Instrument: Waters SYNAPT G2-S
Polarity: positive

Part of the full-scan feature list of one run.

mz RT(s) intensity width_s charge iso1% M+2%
634.318 574 1.9e2 2 - - -
308.708 574 4.3e2 2 - - -
230.053 574 1.9e2 2 - - -
279.093 575 2.0e2 2 - - -
104.070 575 2.9e2 1 - - -
121.099 575 2.5e2 1 - - -
147.012 575 2.4e2 1 - - -
333.148 575 2.2e2 2 - - -
331.213 576 3.6e2 4 - - -
447.268 576 2.2e2 3 - - -
308.707 576 3.1e2 3 - - -
111.093 576 3.1e2 1 - - -
388.176 576 3.1e2 2 - - -
333.147 576 2.9e2 2 - - -
325.157 576 2.1e2 3 - - -
244.641 577 2.4e2 4 - - -
170.130 579 2.8e2 2 - - -
268.103 579 2.3e2 1 - - -
298.108 580 2.4e2 1 - - -
125.107 580 2.1e2 1 - - -
171.113 581 3.0e2 2 - - -
171.149 581 4.3e2 5 - - -
448.251 581 2.7e2 1 - - -
194.117 581 2.4e2 3 - - -
331.212 582 2.2e2 2 - - -
503.286 582 1.9e2 2 - - -
189.056 582 2.2e2 1 - - -
477.262 582 2.1e2 3 - - -
634.320 583 2.3e2 2 - - -
345.282 583 3.7e2 2 - - -
158.013 583 2.3e2 2 - - -
279.092 584 2.0e2 4 - - -
447.265 584 1.9e2 1 - - -
244.643 585 2.2e2 3 - - -
171.149 586 4.0e2 3 - - -
170.128 586 2.2e2 1 - - -
268.106 587 3.6e2 2 - - -
194.116 587 3.0e2 1 - - -
514.295 587 2.2e2 2 - - -
170.130 588 2.7e2 1 - - -
